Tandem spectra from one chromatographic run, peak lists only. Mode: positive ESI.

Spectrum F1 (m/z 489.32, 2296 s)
73.12 27
107.97 32
129.99 26
132.99 32
185.02 27
218.12 34
281.92 31
285.60 28
288.14 28
288.93 38
307.71 31
326.25 53
335.28 32
350.89 50
435.17 42
445.98 26
487.33 100
489.32 61

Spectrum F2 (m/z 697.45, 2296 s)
270.97 36
301.23 38
311.32 39
320.94 34
409.17 34
414.69 40
585.97 37
693.47 42
694.45 46
694.49 36
694.65 48
695.45 41
695.54 34
695.65 47
695.76 36
697.44 88
697.50 100
697.67 34

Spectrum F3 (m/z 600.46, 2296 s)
69.77 42
220.94 44
226.95 44
245.17 42
306.02 48
372.24 42
400.93 49
436.33 45
443.62 49
445.24 46
500.11 72
518.10 65
521.93 46
563.32 52
583.45 73
584.45 46
598.46 44
600.47 100

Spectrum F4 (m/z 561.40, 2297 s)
77.05 17
90.98 15
121.07 15
220.93 22
277.17 17
357.14 14
367.28 29
398.05 18
403.80 14
410.93 19
424.90 27
436.18 16
478.71 16
489.26 16
518.22 17
559.38 30
561.40 100
561.69 17

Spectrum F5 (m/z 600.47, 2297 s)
177.11 52
210.95 50
214.15 52
300.20 45
381.29 54
495.40 48
517.10 66
518.09 60
519.11 75
524.86 51
531.36 47
559.34 56
567.60 54
583.44 51
597.71 50
598.39 49
598.44 46
600.47 100

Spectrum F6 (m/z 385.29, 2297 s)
150.97 29
159.03 26
205.72 20
218.15 34
264.90 25
276.15 23
295.76 23
295.91 21
343.87 23
354.63 20
356.30 23
361.19 21
365.96 20
383.26 25
383.30 25
385.17 31
385.29 100
385.35 21

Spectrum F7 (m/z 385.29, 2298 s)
54.14 19
77.75 21
79.65 20
100.07 20
172.53 16
185.20 16
233.19 14
240.14 17
267.84 17
269.87 19
323.50 18
364.31 19
383.17 15
383.28 27
383.33 15
385.18 15
385.24 24
385.29 100

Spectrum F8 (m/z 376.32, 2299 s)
75.19 34
132.99 26
179.09 26
202.08 29
215.12 25
230.00 31
238.95 26
240.87 27
241.13 32
307.28 25
309.03 26
316.99 28
342.24 32
349.26 25
359.17 27
374.29 34
376.32 100
376.42 24

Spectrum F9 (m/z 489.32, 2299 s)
158.96 28
172.02 24
183.09 29
220.93 30
226.95 27
245.88 25
265.98 32
288.92 38
308.93 31
326.29 25
365.24 24
370.46 33
422.35 24
472.20 28
472.78 25
487.31 27
487.33 100
489.32 33

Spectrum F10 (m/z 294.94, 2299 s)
83.23 33
90.98 29
99.23 37
121.09 34
158.97 100
159.97 32
214.92 22
226.95 65
233.92 24
241.16 29
278.90 30
279.91 25
284.20 35
293.14 27
293.29 25
295.15 44
295.22 28
295.32 31

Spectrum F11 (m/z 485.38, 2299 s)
158.96 29
221.37 23
226.94 26
237.10 27
279.91 25
287.17 32
321.22 22
351.82 25
405.20 24
416.25 28
417.06 27
482.27 43
482.43 30
483.27 25
483.36 27
485.22 23
485.29 25
485.38 100

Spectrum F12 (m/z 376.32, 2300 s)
141.08 24
149.51 20
174.01 18
175.04 24
195.12 19
197.01 22
233.07 21
245.11 19
248.21 21
277.22 19
280.91 21
307.26 20
309.25 21
310.23 24
318.13 24
344.76 26
358.27 21
376.32 100

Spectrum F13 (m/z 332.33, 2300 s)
112.84 21
123.58 22
129.98 21
135.02 26
138.01 19
234.29 25
235.13 22
240.29 21
265.97 17
291.93 19
307.03 18
308.23 21
311.71 27
313.21 32
330.31 23
332.33 100
332.38 30
332.71 29

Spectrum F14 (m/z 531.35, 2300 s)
158.96 22
183.09 23
187.25 29
242.93 24
267.24 24
303.09 26
327.20 33
369.24 29
431.40 24
462.27 23
471.25 34
472.30 24
497.32 27
529.20 24
529.38 55
529.41 45
529.48 24
531.37 100

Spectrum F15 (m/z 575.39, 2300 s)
46.68 23
47.26 24
77.36 18
131.16 22
276.56 19
324.20 20
438.20 19
450.89 22
457.16 20
474.84 20
548.99 21
572.35 30
573.43 47
573.45 50
573.85 18
575.37 100
575.41 57
575.42 50

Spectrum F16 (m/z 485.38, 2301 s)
80.56 38
173.14 36
174.74 30
174.82 32
181.06 34
281.11 32
297.05 29
297.62 32
304.44 39
347.19 34
414.29 30
414.36 30
482.39 29
482.81 34
485.12 32
485.26 32
485.31 47
485.37 100

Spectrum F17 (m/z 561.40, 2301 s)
133.09 8
162.21 8
220.94 9
222.91 18
240.93 11
262.18 11
288.92 11
308.91 8
449.16 9
449.80 10
453.96 8
493.26 8
497.37 13
531.28 11
559.35 20
559.37 21
561.33 13
561.40 100

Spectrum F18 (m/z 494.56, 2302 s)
55.08 25
123.08 22
141.22 25
210.12 21
210.19 21
226.95 64
234.65 20
270.31 20
327.21 21
391.35 24
395.23 24
428.38 20
429.76 20
447.18 24
492.40 22
494.36 25
494.56 100
494.84 25

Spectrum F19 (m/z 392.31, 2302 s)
83.63 68
127.10 51
154.66 55
189.91 63
257.98 52
269.44 65
269.75 64
275.12 57
283.79 80
326.23 59
327.22 56
327.94 65
340.61 52
359.29 59
368.27 67
389.27 71
392.31 100
392.36 52

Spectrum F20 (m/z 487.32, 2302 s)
171.11 29
172.12 29
208.07 34
231.18 34
240.11 29
240.91 41
244.93 32
280.12 34
346.23 35
352.95 32
376.88 37
421.35 29
442.36 30
452.67 33
485.34 100
485.39 95
487.35 78
487.40 33

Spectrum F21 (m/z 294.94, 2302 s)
69.90 19
97.41 19
118.94 16
126.09 18
158.97 100
168.48 12
182.90 16
192.57 14
219.51 21
226.95 85
227.20 12
228.29 13
229.19 14
247.05 19
279.23 15
292.50 22
293.16 15
293.24 16

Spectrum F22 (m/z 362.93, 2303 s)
53.82 15
136.74 17
147.42 18
158.96 58
174.11 17
190.13 16
195.13 18
196.13 19
226.95 100
226.98 15
228.95 19
268.30 15
324.22 15
352.30 16
360.79 20
361.18 47
363.17 16
363.29 99

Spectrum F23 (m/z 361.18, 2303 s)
47.53 41
66.63 42
73.21 38
83.37 44
107.97 36
118.53 42
133.07 75
158.96 100
189.13 40
204.10 38
213.22 40
226.95 70
284.26 48
299.20 37
329.27 37
358.75 54
361.18 83
361.27 44

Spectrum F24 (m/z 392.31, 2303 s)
146.21 46
149.02 35
152.37 50
152.99 36
189.93 54
218.94 40
265.97 41
293.99 51
309.18 34
322.24 39
325.98 34
326.99 47
336.25 44
368.28 35
368.80 62
369.29 53
390.31 44
392.32 100

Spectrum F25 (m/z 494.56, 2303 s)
124.11 25
155.02 27
222.54 25
263.04 25
264.18 23
270.31 23
288.92 71
289.04 25
289.92 25
318.67 30
405.25 24
425.74 29
453.80 23
491.27 25
492.44 33
492.62 25
494.57 100
494.67 27

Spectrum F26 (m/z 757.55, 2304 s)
141.08 26
158.98 13
171.10 14
211.20 13
226.95 19
227.03 15
238.17 13
249.98 13
342.22 14
376.41 13
384.20 13
404.39 14
461.36 13
599.46 15
654.64 14
731.67 13
757.54 100
757.67 13

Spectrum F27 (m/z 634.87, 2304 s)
158.97 31
226.95 33
277.39 12
283.27 70
284.27 18
302.18 13
311.30 100
312.30 17
362.93 21
430.92 14
432.72 13
501.98 13
533.33 14
566.90 25
604.35 12
610.41 13
634.73 20
634.92 13

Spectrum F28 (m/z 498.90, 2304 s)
85.71 30
158.97 31
165.08 32
226.95 100
261.13 24
294.94 27
300.89 28
362.92 43
395.42 25
452.56 25
465.79 25
475.40 25
496.37 26
496.42 25
496.57 38
497.33 88
497.38 29
499.25 28

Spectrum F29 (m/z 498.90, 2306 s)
134.52 23
210.11 28
212.09 23
226.95 100
255.23 22
266.18 24
307.26 28
362.93 36
429.18 25
429.31 23
430.92 44
438.83 23
495.57 27
496.41 25
496.57 33
496.84 23
497.38 28
499.23 46

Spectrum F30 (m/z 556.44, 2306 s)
128.80 37
214.99 39
217.10 32
220.94 46
224.13 33
299.36 34
309.19 34
369.10 34
376.54 39
511.19 42
539.41 69
540.41 41
553.34 31
553.84 66
554.34 42
554.56 31
556.35 55
556.44 100

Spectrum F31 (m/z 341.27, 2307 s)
98.76 20
126.15 18
158.96 19
175.15 20
189.13 24
222.36 20
244.16 20
279.07 23
283.65 23
304.23 21
305.25 33
321.17 21
324.26 20
329.26 21
339.15 19
339.30 20
341.26 100
341.31 36

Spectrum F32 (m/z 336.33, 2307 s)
60.10 36
61.38 44
70.88 36
129.12 34
135.01 37
151.10 48
196.17 44
206.20 35
218.08 34
219.23 32
293.15 37
297.26 33
301.21 38
301.29 62
319.30 100
336.23 33
336.27 56
336.33 69

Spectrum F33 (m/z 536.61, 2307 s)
88.98 13
98.55 18
106.95 13
117.09 13
129.99 12
132.99 15
198.95 12
199.09 14
285.33 14
436.68 14
448.52 15
468.26 14
469.33 24
536.31 16
536.38 15
536.50 15
536.61 100
536.67 24

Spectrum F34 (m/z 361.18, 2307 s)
122.06 26
133.07 32
158.84 33
158.96 67
185.14 27
211.12 40
222.13 29
226.95 61
233.15 35
246.92 26
291.22 31
293.23 45
300.91 30
320.28 48
358.14 27
359.27 29
361.18 100
361.30 28

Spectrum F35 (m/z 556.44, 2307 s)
93.22 27
108.08 28
130.98 26
133.08 26
146.11 28
319.14 30
329.22 28
330.89 40
371.23 32
466.87 42
469.34 34
487.83 30
533.86 25
539.41 39
540.42 27
554.37 29
554.86 25
556.44 100

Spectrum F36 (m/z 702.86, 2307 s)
90.53 39
158.97 31
207.41 34
226.95 42
307.26 35
315.20 34
330.24 39
358.92 35
361.18 33
362.92 43
421.33 37
430.92 100
566.90 35
618.36 35
699.46 48
699.51 91
699.93 38
700.92 32

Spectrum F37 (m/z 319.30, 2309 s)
112.03 28
151.00 17
163.98 18
164.08 16
204.13 26
219.09 20
220.93 32
225.14 35
267.18 22
286.28 23
287.67 25
292.15 19
294.08 17
300.18 30
317.13 21
317.25 20
319.17 20
319.23 100

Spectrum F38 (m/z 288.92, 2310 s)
111.13 47
144.28 60
145.03 52
215.05 42
219.17 74
220.19 44
220.94 46
231.99 44
238.02 64
247.93 69
266.12 65
267.05 47
267.28 58
267.70 62
273.17 45
277.20 54
289.18 100
289.30 66

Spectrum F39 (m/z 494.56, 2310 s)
162.97 23
165.09 25
171.02 20
177.17 32
226.95 37
270.32 26
271.34 23
294.83 25
294.95 25
356.92 31
362.94 20
395.23 23
451.17 25
455.42 28
459.22 21
484.96 23
494.57 100
494.85 23

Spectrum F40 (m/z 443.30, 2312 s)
191.15 45
200.09 33
203.12 44
215.12 35
218.12 37
229.00 37
234.13 33
257.18 42
298.24 35
302.29 39
309.09 46
367.19 33
422.33 36
441.29 84
441.36 56
443.30 48
443.35 100
443.38 39

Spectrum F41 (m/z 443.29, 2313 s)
133.09 31
135.12 30
148.98 37
149.03 100
182.14 30
203.12 56
288.16 31
306.91 30
310.23 31
311.22 28
352.80 28
358.55 31
376.31 43
394.67 29
415.29 36
441.36 78
443.30 65
443.33 40

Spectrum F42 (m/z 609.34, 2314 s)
207.04 12
210.14 15
226.20 13
379.25 12
441.33 13
442.33 12
470.32 12
471.34 13
492.18 12
540.31 12
545.25 12
596.99 14
605.41 17
606.42 29
607.30 20
607.43 16
609.34 100
609.39 67

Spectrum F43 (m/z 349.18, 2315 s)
100.08 34
141.12 25
149.11 26
159.11 28
187.66 36
195.99 29
210.18 32
237.08 30
281.25 46
282.26 29
289.52 27
303.16 27
309.20 26
324.15 27
337.78 36
340.19 30
349.18 100
349.28 46

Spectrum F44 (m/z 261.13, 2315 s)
60.69 17
86.49 12
97.06 18
105.09 12
106.01 14
137.07 11
156.43 18
161.13 19
162.95 17
178.98 13
180.14 21
188.98 14
226.65 20
233.21 13
259.07 16
259.15 10
261.13 100
261.20 9

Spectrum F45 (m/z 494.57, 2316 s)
78.90 21
158.97 19
226.95 19
229.01 21
270.31 17
288.92 35
327.27 24
359.88 18
403.31 23
406.21 19
437.06 17
447.02 19
451.20 17
457.36 18
459.35 19
460.23 19
494.35 19
494.56 100

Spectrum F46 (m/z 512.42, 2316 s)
149.02 52
221.15 29
226.96 34
230.57 29
243.94 29
254.14 32
330.19 29
369.30 34
459.15 29
469.34 100
494.45 30
494.86 28
495.39 31
496.41 50
509.25 31
509.80 30
509.84 48
512.44 32

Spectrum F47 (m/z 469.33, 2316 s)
130.01 9
137.15 10
172.11 15
179.17 9
216.99 9
259.12 9
296.27 9
305.19 10
317.36 8
329.19 10
386.74 9
432.28 9
447.80 9
466.81 9
467.29 13
467.38 12
469.33 100
469.47 9

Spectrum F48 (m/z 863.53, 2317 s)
132.99 31
156.15 29
171.14 29
226.95 35
236.16 40
387.04 32
518.87 34
525.35 50
548.99 33
608.43 29
768.74 37
779.45 33
817.91 32
834.04 39
842.97 40
860.05 34
863.54 100
863.63 42

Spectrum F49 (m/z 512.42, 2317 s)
98.79 54
109.10 67
131.07 61
198.96 56
208.92 62
226.95 100
289.09 58
344.16 60
358.39 61
362.87 62
381.29 55
435.30 57
469.33 81
493.63 60
495.38 75
496.39 83
509.82 71
512.42 81

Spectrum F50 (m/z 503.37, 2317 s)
184.88 29
219.76 29
224.12 31
300.88 32
302.89 30
310.98 37
322.89 28
390.88 29
391.86 28
405.09 31
420.30 37
438.32 28
458.85 32
483.91 29
501.34 36
501.40 32
503.25 29
503.37 100

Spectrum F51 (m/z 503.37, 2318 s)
144.08 59
153.00 55
159.61 60
220.94 76
224.10 71
226.97 57
261.06 60
334.25 57
339.12 61
341.25 56
341.72 71
391.28 63
402.69 75
455.26 64
464.23 61
484.91 57
501.36 100
503.37 89

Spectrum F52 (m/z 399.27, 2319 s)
120.04 33
145.03 30
265.93 27
272.13 23
315.22 31
322.31 24
342.18 28
356.26 28
358.84 24
379.31 26
381.32 23
391.90 29
394.72 26
397.33 24
399.28 36
399.31 100
399.38 28
399.41 30

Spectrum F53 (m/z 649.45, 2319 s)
72.59 40
182.43 33
199.11 40
226.88 29
305.25 36
311.30 57
311.33 54
366.27 30
381.25 40
407.31 34
426.89 30
437.31 29
474.01 31
497.79 31
541.03 32
602.84 48
647.41 52
649.45 100

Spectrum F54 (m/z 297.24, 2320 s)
100.61 45
109.10 36
121.97 34
169.13 39
174.90 33
184.90 47
198.05 34
221.18 34
226.95 61
239.16 33
242.14 42
262.97 35
264.58 39
266.27 41
267.17 33
280.17 36
284.71 57
297.24 100

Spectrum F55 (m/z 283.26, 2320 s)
48.56 49
91.72 46
135.12 62
139.07 49
151.13 60
211.11 65
217.06 53
221.14 46
239.24 71
240.16 45
247.25 64
257.20 52
259.07 46
263.24 48
267.26 50
280.25 56
281.25 100
283.27 91

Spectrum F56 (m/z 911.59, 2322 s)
160.97 29
226.95 39
332.31 31
341.11 32
402.31 29
469.33 100
471.29 31
501.34 33
645.43 28
702.48 33
907.57 62
908.55 45
909.46 36
909.55 45
909.58 48
911.53 53
911.60 33
911.74 30

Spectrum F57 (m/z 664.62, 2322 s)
105.12 14
226.95 18
309.28 29
310.29 20
311.29 100
312.30 14
313.31 13
391.27 19
393.95 17
525.34 15
550.84 15
616.85 16
629.04 14
662.48 28
662.78 15
664.45 30
664.62 75
664.72 14

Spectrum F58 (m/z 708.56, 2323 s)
155.02 33
226.95 27
227.20 100
228.20 64
282.50 44
392.21 29
393.30 35
430.79 33
453.78 31
540.36 36
643.42 31
644.93 33
688.13 30
704.81 40
705.49 60
708.42 28
708.46 42
708.93 33

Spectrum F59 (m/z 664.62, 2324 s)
132.07 22
158.97 19
226.95 31
267.06 23
309.27 56
311.29 100
312.30 36
348.29 19
579.41 19
580.35 23
605.93 24
642.06 20
661.46 21
662.32 28
662.40 23
662.48 21
664.47 37
664.62 25

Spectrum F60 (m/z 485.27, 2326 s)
115.34 16
190.98 13
216.92 21
243.96 12
245.16 15
265.96 15
321.16 13
445.36 15
453.29 13
482.23 12
482.29 19
482.53 12
482.80 26
482.83 20
483.32 15
485.27 100
485.35 20
485.38 21

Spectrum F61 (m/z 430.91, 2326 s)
68.27 7
126.12 7
158.97 11
184.12 7
204.13 8
215.00 8
218.92 8
226.95 19
262.95 7
372.29 7
389.28 7
398.70 8
416.20 7
425.27 8
428.27 8
429.32 100
431.19 9
431.29 20

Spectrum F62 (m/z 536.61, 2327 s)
114.03 17
131.04 19
180.42 20
265.25 15
265.96 47
284.33 14
375.28 16
398.91 15
427.92 16
465.30 15
465.97 16
466.41 14
469.33 20
504.84 16
510.99 15
534.36 16
536.30 20
536.62 100

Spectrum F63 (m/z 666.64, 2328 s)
110.71 17
212.07 16
212.98 15
226.97 18
265.97 15
283.27 28
295.89 17
311.29 100
312.30 47
571.87 15
579.35 16
643.39 22
663.44 25
663.46 19
663.52 18
664.45 34
664.61 47
666.64 64

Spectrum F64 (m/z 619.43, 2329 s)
120.09 29
217.14 28
298.91 35
309.34 28
329.17 34
371.22 34
416.91 32
417.64 31
492.18 29
550.42 29
573.68 44
578.12 28
578.27 28
583.37 30
615.36 29
615.92 38
617.44 100
619.44 91

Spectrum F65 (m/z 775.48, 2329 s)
132.98 15
134.17 16
158.97 14
227.21 17
293.15 15
352.21 17
416.26 16
426.30 17
550.34 15
731.83 17
759.92 14
771.50 29
771.96 16
772.50 16
772.96 18
773.25 15
773.51 23
775.48 100

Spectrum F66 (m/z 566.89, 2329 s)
51.12 22
135.08 24
158.96 39
159.98 21
162.21 25
226.95 64
254.07 21
287.10 26
362.93 38
362.97 23
430.91 56
469.32 37
498.88 22
526.64 22
565.29 31
565.37 100
566.72 23
567.29 41

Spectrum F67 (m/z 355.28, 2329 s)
110.59 23
212.15 20
223.97 26
240.93 20
305.09 19
308.91 22
313.20 19
313.29 56
314.30 24
329.34 27
331.30 27
331.31 22
332.31 26
334.32 24
351.30 20
351.49 20
355.28 100
355.42 57

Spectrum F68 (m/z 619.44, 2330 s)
69.71 34
226.95 33
230.01 36
230.93 28
291.19 28
307.24 31
418.95 27
451.31 35
452.17 29
497.40 29
533.37 32
574.88 29
578.34 27
599.38 45
616.36 36
617.45 100
619.27 35
619.44 79

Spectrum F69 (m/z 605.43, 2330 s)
187.10 25
226.95 34
268.28 23
286.27 25
294.96 27
306.30 23
326.78 26
329.17 23
401.91 21
401.95 36
489.40 24
535.12 27
546.98 24
572.34 25
573.34 23
603.41 57
603.47 26
605.43 100

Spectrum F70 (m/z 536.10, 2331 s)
130.00 36
133.01 30
182.96 28
216.99 46
235.18 28
265.97 30
285.02 37
285.35 43
329.25 29
332.30 30
364.13 28
462.43 29
470.33 52
533.37 100
533.93 30
534.14 32
534.36 34
536.32 31

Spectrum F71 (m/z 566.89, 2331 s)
189.66 27
210.61 30
226.95 100
226.98 28
294.94 44
294.96 34
362.93 65
430.91 47
470.91 30
497.36 48
521.06 28
525.24 85
559.84 35
564.43 30
564.64 37
565.28 44
565.37 88
567.26 47

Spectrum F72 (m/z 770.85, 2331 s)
116.90 41
203.06 41
226.95 82
227.95 54
256.23 43
265.95 63
294.94 43
298.16 41
362.95 45
430.92 55
430.94 58
496.61 52
498.90 69
566.89 100
767.52 75
767.62 43
770.51 70
770.85 59

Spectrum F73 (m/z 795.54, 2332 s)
265.97 20
301.22 23
339.09 20
374.31 29
390.85 22
525.36 19
663.27 19
673.74 19
726.46 20
745.25 20
747.43 29
750.42 19
792.45 28
792.54 30
793.52 25
793.57 20
793.96 23
795.54 100

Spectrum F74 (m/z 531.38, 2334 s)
132.98 28
137.00 32
140.15 27
169.03 25
175.03 29
210.11 29
251.13 28
303.18 29
359.21 26
361.20 31
362.76 35
401.25 30
476.08 31
499.50 27
510.47 27
529.37 46
529.40 43
531.37 100

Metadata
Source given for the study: mouse
Instrument: maXis
Title: Autism MIA mouse model 20140808
Accession: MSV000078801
